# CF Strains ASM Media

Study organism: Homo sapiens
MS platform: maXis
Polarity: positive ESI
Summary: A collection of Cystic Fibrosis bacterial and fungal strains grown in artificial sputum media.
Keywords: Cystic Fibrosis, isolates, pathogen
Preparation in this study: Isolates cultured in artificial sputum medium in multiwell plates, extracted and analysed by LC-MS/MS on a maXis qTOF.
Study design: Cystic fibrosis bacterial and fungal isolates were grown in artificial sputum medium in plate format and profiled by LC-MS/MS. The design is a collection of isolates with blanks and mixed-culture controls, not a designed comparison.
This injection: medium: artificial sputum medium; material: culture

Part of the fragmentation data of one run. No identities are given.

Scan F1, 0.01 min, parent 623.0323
{207.9646, 17.4}
{242.9370, 17.4}
{331.9554, 17.4}
{354.9438, 15.8}
{373.9713, 22.5}
{393.9721, 16.7}
{394.9804, 18.7}
{415.9696, 21.4}
{455.9880, 18.5}
{475.9926, 33.6}
{477.9931, 49.2}
{540.0073, 82.0}
{558.0267, 29.2}
{623.0295, 100.0}

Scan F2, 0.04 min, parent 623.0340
{248.9847, 12.7}
{373.9692, 14.8}
{392.9643, 16.4}
{395.9587, 17.2}
{414.9669, 14.8}
{415.9705, 13.5}
{455.9861, 33.6}
{457.9808, 14.0}
{475.9905, 18.0}
{477.9909, 30.7}
{478.9803, 19.3}
{540.0027, 83.6}
{558.0145, 15.9}
{623.0285, 100.0}

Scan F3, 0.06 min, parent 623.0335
{253.9178, 15.1}
{300.9566, 12.4}
{351.9591, 12.4}
{393.9713, 33.5}
{412.8627, 15.3}
{455.9837, 29.3}
{475.9955, 31.3}
{477.0041, 16.4}
{477.9860, 50.1}
{509.7828, 15.7}
{540.0039, 87.1}
{541.0182, 20.4}
{558.0165, 21.7}
{623.0316, 100.0}

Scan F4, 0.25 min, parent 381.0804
{142.9469, 9.4}
{164.9298, 100.0}
{180.8997, 3.7}
{182.9060, 7.1}
{196.8803, 14.1}
{212.8491, 4.9}
{218.8553, 3.4}
{235.0763, 5.2}
{244.8992, 5.4}
{266.8758, 20.4}
{284.8826, 5.0}

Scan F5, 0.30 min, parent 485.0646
{142.9475, 34.0}
{145.0542, 5.9}
{158.9195, 7.4}
{164.9720, 5.0}
{170.0482, 8.1}
{180.9025, 7.9}
{185.0416, 18.4}
{192.0247, 22.5}
{196.8778, 9.3}
{203.0519, 56.1}
{264.9152, 5.2}
{288.8572, 14.4}
{365.1050, 100.0}
{366.1084, 15.2}

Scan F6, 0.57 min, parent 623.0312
{248.9189, 14.2}
{269.9335, 13.5}
{331.9523, 13.9}
{333.9521, 16.0}
{394.9640, 17.5}
{415.9729, 20.4}
{455.9880, 21.4}
{477.9900, 47.1}
{478.9906, 18.4}
{540.0048, 82.0}
{541.0186, 21.2}
{558.0153, 25.4}
{559.8772, 12.6}
{623.0348, 100.0}

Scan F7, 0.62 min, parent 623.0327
{269.9370, 15.2}
{289.9386, 20.3}
{333.9592, 14.8}
{393.9728, 31.1}
{413.9782, 14.8}
{415.9793, 23.8}
{455.9906, 25.9}
{457.9798, 17.1}
{475.9887, 24.8}
{477.9925, 35.8}
{478.9827, 20.5}
{540.0056, 100.0}
{558.0193, 27.8}
{623.0380, 66.4}

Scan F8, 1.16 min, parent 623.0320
{168.9763, 9.7}
{248.9786, 9.6}
{267.9390, 11.2}
{329.9562, 13.0}
{340.8495, 12.1}
{393.9711, 21.9}
{415.9735, 19.0}
{435.9863, 9.9}
{455.9816, 30.6}
{477.9925, 16.2}
{540.0089, 35.9}
{540.9988, 12.5}
{559.0359, 9.6}
{623.0308, 100.0}

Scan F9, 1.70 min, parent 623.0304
{269.9402, 21.6}
{331.9512, 19.8}
{351.9655, 18.9}
{353.9492, 18.0}
{413.9788, 22.3}
{415.9733, 19.5}
{455.9745, 21.8}
{475.9931, 18.6}
{478.0018, 20.4}
{540.0040, 95.2}
{558.0188, 20.2}
{559.0236, 18.9}
{583.5021, 20.4}
{623.0325, 100.0}

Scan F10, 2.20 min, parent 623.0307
{125.9883, 35.7}
{311.9570, 14.7}
{351.9679, 20.8}
{371.9649, 14.7}
{393.9718, 24.5}
{413.9773, 14.7}
{455.9987, 32.7}
{460.2254, 16.4}
{477.9895, 39.0}
{519.9853, 15.0}
{540.0037, 100.0}
{540.0448, 29.2}
{558.0139, 28.0}
{623.0286, 90.5}

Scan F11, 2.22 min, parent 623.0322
{256.2609, 15.0}
{274.9375, 14.2}
{289.9436, 16.6}
{372.9533, 13.6}
{393.9694, 18.9}
{415.9713, 16.2}
{456.0017, 26.1}
{475.9932, 33.2}
{477.9891, 17.7}
{540.0060, 100.0}
{558.0154, 41.7}
{559.0139, 21.6}
{619.3686, 13.3}
{623.0303, 70.2}

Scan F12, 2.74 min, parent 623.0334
{161.0155, 25.2}
{271.9332, 26.4}
{331.9754, 27.1}
{391.9773, 35.3}
{407.2034, 27.1}
{415.9765, 36.8}
{416.9832, 32.6}
{475.9918, 39.6}
{477.9885, 71.7}
{540.0068, 100.0}
{558.0118, 40.3}
{558.0509, 27.5}
{558.0869, 27.1}
{623.0327, 84.1}

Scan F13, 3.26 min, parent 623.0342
{184.1824, 18.4}
{187.9460, 20.5}
{201.0937, 18.7}
{209.9444, 21.7}
{313.8419, 19.9}
{349.9744, 18.7}
{393.9767, 39.2}
{477.9904, 52.2}
{478.9696, 20.2}
{540.0098, 80.4}
{551.0884, 18.7}
{558.0244, 22.2}
{573.3627, 20.8}
{623.0294, 100.0}

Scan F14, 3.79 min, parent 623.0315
{168.0062, 37.6}
{176.1228, 28.6}
{245.8956, 40.4}
{269.9321, 42.7}
{288.9282, 28.2}
{319.1395, 28.6}
{327.9746, 29.1}
{351.0575, 30.0}
{373.1262, 30.5}
{421.1110, 30.0}
{439.0132, 30.5}
{477.9781, 52.1}
{540.0092, 63.4}
{623.0363, 100.0}

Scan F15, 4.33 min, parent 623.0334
{125.9900, 23.8}
{168.9738, 16.3}
{206.9648, 16.3}
{266.9249, 17.5}
{294.9398, 18.4}
{331.9553, 30.9}
{393.9724, 31.1}
{415.9722, 25.5}
{452.2184, 16.0}
{464.4832, 16.7}
{477.9886, 26.9}
{540.0027, 71.0}
{558.0143, 24.8}
{623.0347, 100.0}

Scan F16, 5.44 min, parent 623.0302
{240.9920, 25.8}
{247.9383, 26.2}
{265.9999, 28.6}
{271.9364, 29.4}
{351.9610, 36.7}
{373.9635, 25.4}
{413.9863, 37.9}
{430.0586, 25.8}
{475.9924, 68.9}
{477.9877, 61.3}
{540.0027, 77.0}
{541.0069, 26.2}
{558.0137, 46.8}
{623.0284, 100.0}

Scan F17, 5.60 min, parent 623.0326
{187.1402, 15.1}
{188.0114, 18.5}
{263.9485, 15.6}
{288.3067, 20.0}
{415.9731, 17.1}
{419.2407, 15.4}
{477.9870, 26.8}
{479.0326, 15.6}
{527.1266, 16.8}
{540.0060, 35.6}
{558.0221, 22.9}
{621.4189, 100.0}
{621.5026, 23.9}
{623.0291, 55.9}

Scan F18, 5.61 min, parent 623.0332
{307.2600, 33.8}
{331.9450, 33.8}
{393.9701, 64.0}
{413.9761, 35.1}
{414.9740, 29.3}
{415.9798, 58.1}
{475.9227, 33.8}
{475.9963, 41.0}
{477.9997, 55.4}
{540.0061, 42.8}
{558.0195, 30.6}
{559.0206, 35.6}
{621.4201, 91.0}
{623.0302, 100.0}

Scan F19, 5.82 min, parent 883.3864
{145.1043, 9.9}
{164.9310, 12.4}
{175.0479, 9.0}
{215.0645, 9.0}
{297.1284, 8.3}
{439.7462, 8.8}
{453.1895, 100.0}
{454.1878, 33.7}
{455.1912, 22.6}
{553.2087, 9.2}
{627.0316, 12.4}
{684.3095, 10.0}
{699.8511, 10.2}
{784.9924, 10.7}

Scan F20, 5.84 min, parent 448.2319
{105.0724, 13.8}
{116.8473, 10.1}
{133.0648, 100.0}
{134.0762, 10.5}
{149.0191, 10.6}
{221.0319, 12.2}
{245.0421, 11.3}
{285.0084, 9.5}
{292.9526, 8.9}
{297.1383, 13.5}
{298.0921, 8.7}
{298.1342, 9.0}
{303.0408, 8.2}
{368.0289, 8.4}

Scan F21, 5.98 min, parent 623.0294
{287.9530, 32.4}
{299.2568, 30.8}
{331.9536, 51.7}
{360.9815, 33.5}
{368.9562, 33.5}
{394.0225, 36.3}
{398.8590, 40.1}
{400.9181, 45.6}
{414.9657, 35.7}
{458.6663, 44.5}
{540.0022, 100.0}
{541.0032, 48.3}
{558.0206, 51.7}
{623.0347, 84.6}

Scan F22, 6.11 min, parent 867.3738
{135.0828, 5.3}
{209.1212, 4.6}
{225.1348, 3.9}
{226.9310, 4.0}
{385.2291, 4.3}
{389.2503, 4.0}
{437.1937, 9.0}
{449.0486, 4.0}
{453.1677, 100.0}
{453.8466, 4.6}
{454.1689, 23.7}
{455.1704, 12.4}
{459.2875, 5.0}
{684.8343, 4.1}

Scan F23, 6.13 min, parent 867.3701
{135.0782, 5.0}
{315.1779, 5.0}
{432.2501, 6.1}
{437.1888, 24.8}
{451.7234, 4.9}
{453.1690, 100.0}
{454.1733, 48.3}
{454.2365, 6.2}
{455.1681, 10.0}
{484.3066, 5.5}
{569.7078, 5.7}
{613.7905, 4.9}
{708.9833, 5.6}
{785.0144, 5.7}

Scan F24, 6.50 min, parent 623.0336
{227.9204, 26.2}
{251.9230, 20.9}
{260.0166, 23.1}
{274.9275, 22.7}
{285.9488, 23.4}
{329.9610, 21.6}
{393.9695, 22.0}
{447.2899, 21.3}
{457.3941, 24.8}
{477.9903, 46.1}
{540.0046, 100.0}
{558.0197, 34.8}
{596.0779, 22.0}
{623.0323, 59.6}

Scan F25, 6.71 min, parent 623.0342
{125.9902, 23.2}
{168.0161, 21.9}
{214.1411, 28.1}
{316.9373, 21.2}
{352.9414, 26.1}
{360.0411, 24.2}
{393.9722, 35.3}
{477.9954, 46.1}
{496.0111, 35.6}
{540.0058, 100.0}
{541.0147, 26.8}
{558.0154, 50.3}
{620.1196, 21.9}
{623.0321, 45.7}

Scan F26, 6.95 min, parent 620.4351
{164.9565, 25.9}
{226.0845, 28.4}
{264.2682, 32.9}
{267.9486, 27.6}
{292.1570, 26.3}
{294.9498, 25.5}
{351.9555, 26.3}
{455.9861, 30.0}
{457.9865, 26.8}
{475.9947, 29.6}
{477.9867, 31.3}
{510.2406, 26.3}
{540.0082, 100.0}
{558.0143, 51.4}

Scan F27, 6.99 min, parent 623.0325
{134.9997, 41.6}
{165.1631, 39.0}
{188.9773, 46.1}
{249.9895, 40.3}
{331.1752, 39.0}
{393.9693, 66.9}
{415.9733, 60.4}
{455.9886, 46.8}
{475.9938, 50.6}
{477.9814, 74.7}
{478.9825, 37.7}
{540.0072, 92.9}
{558.0190, 58.4}
{623.0291, 100.0}

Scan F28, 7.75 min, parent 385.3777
{107.0877, 5.9}
{109.0633, 9.4}
{123.0405, 8.5}
{141.1613, 9.4}
{192.0173, 6.0}
{211.0778, 9.9}
{229.0020, 7.4}
{247.0189, 9.4}
{285.0285, 4.0}
{324.1016, 6.2}
{324.3262, 100.0}
{325.3295, 24.5}
{326.3385, 8.2}
{327.3807, 4.1}

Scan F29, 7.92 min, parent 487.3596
{119.0841, 12.6}
{149.0943, 9.1}
{163.0803, 11.2}
{164.9310, 12.1}
{255.0023, 9.4}
{257.1080, 8.9}
{308.0095, 10.3}
{322.6968, 10.3}
{341.3230, 10.3}
{353.0789, 11.0}
{371.1665, 12.3}
{454.9488, 11.9}
{455.3177, 10.0}
{487.3574, 100.0}

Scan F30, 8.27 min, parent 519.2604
{109.1089, 12.5}
{123.9573, 10.4}
{176.0778, 15.4}
{251.0529, 12.3}
{259.0911, 10.6}
{275.1945, 11.6}
{307.1055, 14.7}
{308.1210, 11.3}
{364.1760, 13.7}
{394.8672, 10.4}
{417.0008, 9.6}
{434.9491, 10.8}
{517.3235, 13.3}
{519.2625, 100.0}

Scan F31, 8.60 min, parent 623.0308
{64.0425, 41.2}
{164.9974, 36.6}
{286.9515, 33.3}
{290.0138, 34.6}
{331.9585, 36.6}
{411.9868, 57.5}
{448.2997, 43.1}
{455.9925, 38.6}
{477.9988, 39.2}
{540.0051, 85.7}
{541.0060, 37.3}
{558.0181, 64.1}
{620.4525, 36.0}
{623.0320, 100.0}

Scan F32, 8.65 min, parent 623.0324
{323.9193, 34.6}
{325.2910, 35.9}
{354.9641, 46.8}
{398.2718, 34.6}
{415.9779, 35.3}
{476.0022, 34.6}
{477.9915, 79.5}
{478.0656, 33.3}
{518.0385, 45.5}
{540.0056, 100.0}
{558.0209, 47.5}
{619.3615, 37.2}
{621.4316, 35.3}
{623.0385, 74.4}

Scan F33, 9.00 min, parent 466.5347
{80.9457, 15.0}
{90.0878, 12.1}
{99.0432, 13.8}
{131.0337, 14.0}
{135.0044, 10.1}
{143.9382, 10.7}
{153.0204, 9.4}
{153.9982, 9.6}
{173.0209, 9.9}
{176.0647, 9.6}
{194.0860, 9.4}
{294.3220, 10.7}
{464.2130, 13.6}
{466.5330, 100.0}

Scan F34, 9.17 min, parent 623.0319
{190.1266, 47.4}
{237.9831, 48.2}
{260.9242, 65.8}
{264.2613, 50.9}
{323.2070, 52.6}
{351.9587, 51.7}
{365.1093, 51.7}
{381.3022, 53.5}
{388.2428, 51.7}
{393.9730, 49.1}
{539.9984, 64.9}
{540.0104, 91.2}
{620.3589, 66.6}
{623.0289, 100.0}

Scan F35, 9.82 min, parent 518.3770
{176.0619, 37.4}
{285.2331, 36.7}
{290.2437, 43.7}
{349.1342, 46.8}
{353.9308, 47.5}
{361.1910, 100.0}
{362.1986, 58.8}
{365.1514, 39.9}
{371.3654, 41.1}
{418.2518, 38.0}
{468.9529, 35.4}
{479.3236, 40.5}
{515.3561, 94.9}
{516.3342, 45.6}

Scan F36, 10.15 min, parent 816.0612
{99.0826, 7.9}
{117.0908, 14.9}
{157.1243, 9.5}
{175.1314, 17.3}
{184.0736, 100.0}
{186.1237, 13.2}
{215.1447, 13.9}
{255.1512, 10.3}
{273.1875, 10.7}
{291.2177, 15.2}
{633.5688, 9.8}
{813.6774, 8.0}
{814.0891, 10.2}
{816.0510, 10.1}

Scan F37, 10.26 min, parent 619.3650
{80.9475, 38.8}
{177.0789, 38.8}
{203.1283, 41.8}
{245.9266, 35.1}
{248.9847, 35.1}
{285.8210, 40.6}
{384.2897, 35.8}
{419.2445, 37.0}
{446.3935, 36.4}
{477.9861, 52.7}
{540.0095, 50.9}
{558.0204, 61.8}
{559.0229, 53.9}
{619.3658, 100.0}

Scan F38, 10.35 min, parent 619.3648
{109.1005, 38.3}
{125.9927, 41.4}
{277.0440, 33.3}
{329.9570, 35.2}
{477.9909, 46.3}
{496.0081, 34.0}
{498.3084, 37.6}
{540.0066, 55.6}
{559.5356, 34.6}
{569.4891, 45.1}
{573.3523, 56.2}
{616.5580, 34.6}
{617.7016, 48.1}
{619.3671, 100.0}

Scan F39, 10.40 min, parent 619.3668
{101.1193, 22.2}
{186.1218, 21.9}
{220.8251, 26.9}
{253.2784, 26.2}
{271.1142, 21.9}
{309.9452, 20.4}
{311.9572, 20.4}
{511.2739, 21.5}
{539.9982, 30.1}
{559.5199, 32.3}
{573.3775, 20.4}
{617.3943, 21.5}
{617.5906, 23.7}
{619.3636, 100.0}

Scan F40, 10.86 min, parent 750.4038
{162.9962, 9.2}
{184.0725, 15.1}
{203.1393, 8.7}
{242.2863, 9.4}
{342.2006, 9.8}
{480.5107, 8.7}
{613.0315, 8.6}
{634.6078, 10.3}
{709.3823, 100.0}
{710.3864, 35.4}
{711.3790, 45.8}
{712.3776, 22.5}
{747.4838, 10.0}
{748.4984, 10.8}

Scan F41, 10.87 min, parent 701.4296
{115.0706, 10.0}
{117.9587, 9.1}
{195.0101, 10.1}
{205.1419, 8.9}
{206.8938, 12.0}
{207.1197, 9.1}
{229.1475, 9.2}
{341.1944, 9.1}
{360.2151, 8.7}
{584.4536, 9.5}
{586.4977, 8.7}
{699.2465, 10.4}
{699.4384, 10.4}
{701.4311, 100.0}

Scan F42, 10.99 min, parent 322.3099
{97.0519, 17.5}
{98.0564, 9.9}
{110.0574, 9.4}
{111.0652, 11.5}
{115.0409, 12.2}
{124.0746, 11.1}
{126.0955, 11.0}
{149.0942, 9.9}
{188.1448, 12.2}
{208.1738, 10.4}
{237.1163, 9.5}
{249.2576, 11.8}
{296.1936, 10.4}
{322.3099, 100.0}

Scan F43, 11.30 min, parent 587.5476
{80.9475, 11.7}
{122.9833, 15.2}
{158.9638, 14.7}
{179.1110, 12.9}
{232.1474, 11.7}
{260.0200, 15.5}
{278.3230, 11.2}
{284.8139, 12.9}
{337.1055, 11.4}
{358.1809, 13.7}
{529.3653, 11.2}
{543.3510, 11.4}
{565.3800, 18.3}
{587.5419, 100.0}

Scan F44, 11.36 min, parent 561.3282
{80.9459, 15.5}
{157.1299, 12.0}
{282.2803, 27.1}
{284.3015, 13.9}
{295.2227, 11.6}
{310.3115, 29.3}
{371.1100, 12.5}
{378.2900, 13.2}
{448.2586, 11.6}
{515.3287, 31.6}
{526.1699, 16.6}
{559.3807, 60.4}
{559.5178, 100.0}
{561.3235, 74.8}

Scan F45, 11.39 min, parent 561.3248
{80.9457, 15.6}
{236.1625, 15.8}
{265.0250, 15.6}
{280.8991, 18.4}
{310.3113, 16.1}
{387.8207, 18.6}
{446.2566, 15.3}
{448.2998, 15.6}
{515.3132, 21.9}
{516.3342, 18.4}
{527.4645, 17.6}
{559.3832, 61.2}
{559.5170, 100.0}
{561.3253, 63.8}

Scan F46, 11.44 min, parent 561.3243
{80.9475, 16.2}
{178.0299, 14.9}
{222.9660, 12.4}
{259.8918, 14.2}
{266.9994, 14.0}
{282.2800, 12.6}
{297.2039, 12.2}
{310.3058, 26.6}
{332.9721, 15.5}
{514.3666, 12.6}
{515.3223, 23.6}
{559.3797, 100.0}
{559.5198, 54.9}
{561.3246, 70.7}

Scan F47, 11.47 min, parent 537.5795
{134.9975, 25.7}
{147.0609, 33.5}
{223.0670, 23.8}
{254.2852, 38.6}
{268.2971, 25.4}
{281.0493, 32.8}
{281.2956, 30.2}
{282.2811, 100.0}
{283.2832, 24.4}
{299.0663, 66.9}
{300.0632, 51.4}
{359.0281, 27.7}
{417.0296, 31.8}
{537.5820, 76.9}

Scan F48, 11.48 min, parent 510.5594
{82.9467, 10.3}
{88.0765, 9.2}
{111.1198, 11.0}
{133.0872, 11.4}
{246.9001, 10.2}
{254.2422, 10.0}
{254.2835, 37.9}
{256.2625, 16.6}
{363.7977, 9.9}
{396.2232, 9.6}
{465.5299, 15.8}
{469.3718, 17.9}
{508.5783, 100.0}
{510.5601, 56.0}

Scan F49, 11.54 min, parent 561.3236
{132.9850, 13.8}
{134.9996, 11.1}
{225.8781, 13.4}
{282.2808, 17.2}
{284.2896, 13.0}
{308.9099, 10.7}
{310.3019, 13.2}
{494.2301, 10.9}
{515.3189, 16.4}
{516.5232, 10.9}
{541.4799, 10.7}
{559.3820, 51.6}
{559.5135, 100.0}
{561.3277, 37.7}

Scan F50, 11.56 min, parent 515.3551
{82.9447, 13.7}
{134.9995, 10.2}
{182.8975, 10.4}
{195.0062, 13.1}
{221.0906, 11.2}
{257.2729, 11.6}
{283.2621, 19.3}
{283.2959, 10.2}
{284.1662, 10.0}
{375.9952, 12.1}
{426.8033, 17.3}
{470.3352, 10.4}
{512.5008, 16.2}
{515.3526, 100.0}

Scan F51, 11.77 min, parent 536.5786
{90.9749, 14.3}
{107.9638, 13.6}
{233.0660, 13.2}
{281.2965, 16.5}
{282.2791, 68.0}
{282.3119, 25.8}
{286.3022, 13.9}
{294.0324, 13.2}
{318.7930, 14.1}
{329.0015, 13.0}
{359.1034, 13.6}
{492.5528, 13.4}
{534.5478, 18.0}
{536.5778, 100.0}

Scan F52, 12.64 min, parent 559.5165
{90.9788, 10.3}
{97.0984, 12.2}
{176.0675, 12.6}
{177.0527, 15.2}
{216.9317, 20.0}
{222.9099, 10.7}
{226.9537, 13.7}
{259.0787, 11.4}
{297.0981, 11.8}
{457.2971, 11.8}
{503.2652, 12.6}
{515.3140, 25.9}
{557.5336, 11.2}
{559.5178, 100.0}

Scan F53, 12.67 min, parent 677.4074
{131.0337, 8.2}
{203.1341, 8.2}
{243.2811, 12.2}
{264.2716, 8.7}
{268.9650, 10.7}
{270.9736, 10.5}
{299.2053, 10.4}
{338.8707, 12.7}
{341.2314, 9.5}
{369.3498, 9.7}
{495.2690, 9.4}
{537.4984, 9.0}
{654.8995, 11.2}
{677.4038, 100.0}

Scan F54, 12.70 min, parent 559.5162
{135.0043, 26.7}
{164.9079, 22.5}
{203.1310, 22.5}
{218.9188, 24.8}
{247.1093, 23.3}
{365.1628, 24.0}
{392.8983, 29.5}
{415.8769, 22.9}
{420.9310, 23.3}
{468.2859, 23.6}
{515.3195, 29.5}
{539.8575, 22.5}
{557.1569, 22.9}
{559.5179, 100.0}

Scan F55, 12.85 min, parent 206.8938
{83.0588, 7.1}
{92.0624, 11.2}
{109.0402, 10.4}
{124.0965, 10.4}
{138.1379, 10.3}
{149.0576, 10.3}
{150.0657, 100.0}
{151.0763, 7.7}
{151.8371, 4.9}
{159.0938, 14.8}
{166.0933, 10.3}

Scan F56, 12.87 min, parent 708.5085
{90.9766, 14.1}
{439.2029, 48.9}
{495.2658, 61.2}
{496.2643, 30.1}
{497.2759, 13.5}
{500.9427, 12.7}
{551.3304, 100.0}
{552.3284, 58.8}
{607.3884, 96.8}
{608.3900, 37.4}
{663.4496, 82.8}
{664.4562, 59.4}
{665.4137, 12.9}
{665.4561, 14.7}

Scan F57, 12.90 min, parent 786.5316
{92.9362, 4.3}
{94.9883, 5.5}
{122.0721, 5.5}
{123.0940, 4.5}
{124.0869, 100.0}
{124.1132, 6.7}
{125.0839, 23.1}
{142.9476, 4.4}
{200.1305, 4.7}
{496.2689, 4.3}
{551.3275, 18.5}
{607.3836, 17.6}
{660.9865, 4.4}
{663.4513, 13.5}

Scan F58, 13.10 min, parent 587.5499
{96.9202, 13.5}
{123.9398, 10.2}
{198.8629, 15.5}
{216.9171, 8.8}
{226.9496, 12.7}
{230.9861, 10.0}
{244.8528, 9.6}
{249.1515, 12.5}
{276.9356, 13.7}
{343.0076, 13.1}
{354.9829, 10.8}
{413.8535, 10.4}
{485.3625, 9.4}
{587.5491, 100.0}

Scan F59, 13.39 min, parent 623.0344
{168.9916, 23.7}
{188.0030, 22.6}
{247.8848, 31.8}
{289.9456, 23.4}
{290.0100, 24.5}
{301.8755, 29.2}
{455.9980, 45.3}
{476.0013, 29.9}
{477.9893, 73.4}
{495.9938, 32.9}
{540.0073, 60.6}
{559.0084, 23.7}
{591.0457, 23.4}
{623.0297, 100.0}

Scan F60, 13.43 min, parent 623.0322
{125.9883, 15.1}
{160.9723, 15.8}
{186.9658, 15.3}
{217.1917, 15.8}
{289.9433, 16.7}
{351.9569, 21.9}
{415.9773, 22.4}
{455.9910, 29.0}
{475.9912, 17.7}
{477.9897, 32.1}
{540.0021, 100.0}
{558.0109, 19.8}
{613.7897, 18.6}
{623.0333, 75.7}

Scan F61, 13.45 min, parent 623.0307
{168.0033, 20.9}
{367.9331, 22.3}
{412.1838, 22.3}
{415.9725, 41.9}
{424.7280, 23.7}
{455.9857, 28.8}
{475.9946, 34.7}
{478.9926, 21.6}
{525.1559, 25.4}
{540.0079, 70.8}
{559.0126, 21.6}
{572.1866, 29.2}
{608.6396, 23.4}
{623.0310, 100.0}

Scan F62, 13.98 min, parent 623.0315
{290.9313, 15.7}
{331.9519, 20.2}
{353.9517, 20.0}
{393.9656, 30.7}
{415.9725, 17.6}
{455.9919, 32.9}
{457.9798, 23.2}
{475.9940, 17.2}
{477.9850, 26.9}
{540.0053, 71.9}
{541.0037, 31.6}
{558.0159, 29.9}
{559.0020, 15.9}
{623.0297, 100.0}
